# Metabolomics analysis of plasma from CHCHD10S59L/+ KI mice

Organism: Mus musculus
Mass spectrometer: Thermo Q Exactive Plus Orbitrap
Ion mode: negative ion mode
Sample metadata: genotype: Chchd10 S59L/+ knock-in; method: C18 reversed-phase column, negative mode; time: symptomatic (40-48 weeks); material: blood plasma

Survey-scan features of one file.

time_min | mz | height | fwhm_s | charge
13.53 | 364.939 | 7.3e4 | 3 | -
13.53 | 326.271 | 5.4e4 | 2 | -
13.54 | 331.250 | 1.4e5 | 3 | -
13.54 | 369.196 | 9.7e4 | 9 | -
13.54 | 640.840 | 6.6e4 | 15 | -
13.54 | 312.255 | 5.7e4 | 4 | -
13.54 | 451.307 | 2.3e5 | 3 | -
13.54 | 375.276 | 8.2e4 | 3 | -
13.54 | 157.086 | 6.4e4 | 4 | -
13.55 | 448.147 | 5.4e4 | 5 | -
13.55 | 283.228 | 2.2e5 | 3 | 1
13.55 | 115.952 | 1.1e5 | 5 | -
13.55 | 651.872 | 6.7e4 | 10 | -
13.55 | 105.018 | 5.4e4 | 3 | -
13.56 | 112.996 | 2.1e5 | 5 | -
13.56 | 452.311 | 8.1e4 | 3 | -
13.56 | 333.229 | 7.6e4 | 11 | -
13.56 | 351.216 | 6.4e4 | 3 | -
13.56 | 150.947 | 6.2e4 | 6 | -
13.56 | 600.324 | 6.1e4 | 9 | -
13.56 | 628.874 | 5.8e4 | 4 | -
13.56 | 644.852 | 2.1e5 | 47 | -
13.56 | 112.972 | 1.5e5 | 4 | -
13.56 | 415.226 | 1.2e5 | 23 | -
13.56 | 299.223 | 8.7e4 | 3 | -
13.56 | 530.867 | 7.4e4 | 16 | -
13.56 | 271.192 | 6.9e4 | 5 | -
13.56 | 315.254 | 5.9e4 | 7 | -
13.56 | 431.320 | 5.9e4 | 3 | -
13.56 | 606.857 | 5.3e4 | 2 | -
13.56 | 379.235 | 1.7e5 | 26 | 1
13.56 | 369.265 | 9.9e4 | 3 | -
13.57 | 323.260 | 2.8e5 | 3 | 1
13.57 | 227.201 | 9.4e4 | 4 | -
13.57 | 206.897 | 5.7e4 | 4 | -
13.57 | 281.143 | 2.1e5 | 10 | -
13.57 | 573.332 | 1.3e5 | 17 | -
13.57 | 719.860 | 5.8e4 | 9 | -
13.57 | 171.019 | 5.4e4 | 2 | -
13.58 | 61.987 | 2.8e5 | 64 | -
13.58 | 384.201 | 8.9e4 | 3 | -
13.58 | 265.157 | 8.0e4 | 5 | -
13.58 | 257.212 | 2.5e5 | 25 | -
13.58 | 316.213 | 9.3e4 | 3 | -
13.58 | 321.244 | 8.1e4 | 3 | -
13.59 | 130.928 | 1.1e5 | 13 | -
13.59 | 583.885 | 1.1e5 | 10 | -
13.59 | 122.024 | 6.0e4 | 3 | -
13.60 | 323.107 | 2.3e5 | 22 | -
13.60 | 541.335 | 1.8e5 | 12 | -
13.60 | 608.319 | 1.5e5 | 7 | -
13.60 | 465.322 | 7.8e4 | 5 | -
13.60 | 481.318 | 7.7e4 | 5 | -
13.60 | 617.358 | 7.4e4 | 10 | -
13.60 | 736.521 | 7.0e4 | 12 | -
13.60 | 435.312 | 6.9e4 | 3 | -
13.60 | 574.336 | 5.7e4 | 2 | -
13.60 | 246.887 | 2.3e5 | 95 | -
13.60 | 313.275 | 1.7e5 | 3 | -
13.60 | 504.866 | 1.1e5 | 1 | -
13.60 | 676.306 | 7.6e4 | 8 | -
13.60 | 546.835 | 7.1e4 | 14 | -
13.60 | 489.215 | 6.7e4 | 12 | -
13.60 | 314.279 | 6.7e4 | 3 | -
13.60 | 315.255 | 5.8e4 | 5 | -
13.60 | 393.894 | 5.6e4 | 2 | -
13.60 | 134.864 | 9.9e4 | 5 | -
13.61 | 146.922 | 1.2e5 | 13 | -
13.61 | 148.938 | 6.6e4 | 12 | -
13.61 | 534.862 | 5.8e4 | 7 | -
13.61 | 645.090 | 5.4e4 | 2 | -
13.61 | 424.912 | 9.3e4 | 7 | -
13.62 | 112.953 | 6.1e4 | 13 | -
13.62 | 560.887 | 6.0e4 | 9 | -
13.62 | 342.873 | 2.8e5 | 124 | 1
13.62 | 529.306 | 2.5e5 | 22 | 1
13.62 | 415.271 | 1.4e5 | 4 | -
13.62 | 526.850 | 1.1e5 | 9 | -
13.62 | 540.819 | 8.9e4 | 9 | -
13.63 | 100.932 | 2.4e5 | 17 | -
13.63 | 252.904 | 1.2e5 | 26 | -
13.63 | 115.887 | 1.1e5 | 8 | -
13.63 | 136.891 | 1.1e5 | 8 | -
13.63 | 363.943 | 7.3e4 | 15 | -
13.63 | 478.294 | 6.7e4 | 4 | -
13.63 | 608.807 | 7.7e4 | 3 | -
13.63 | 325.200 | 6.5e4 | 22 | -
13.63 | 448.911 | 6.5e4 | 9 | -
13.63 | 606.857 | 5.7e4 | 20 | -
13.63 | 364.939 | 5.6e4 | 3 | -
13.63 | 318.980 | 5.4e4 | 5 | -
13.63 | 230.869 | 5.4e4 | 3 | -
13.64 | 848.814 | 5.6e4 | 5 | -
13.64 | 342.265 | 2.2e5 | 3 | 1
13.64 | 495.297 | 1.0e5 | 5 | -
13.64 | 479.299 | 5.5e4 | 4 | -
13.65 | 299.260 | 2.1e5 | 5 | 1
13.65 | 274.886 | 2.1e5 | 98 | -
13.65 | 309.244 | 9.0e4 | 3 | -
13.65 | 570.847 | 5.9e4 | 3 | -
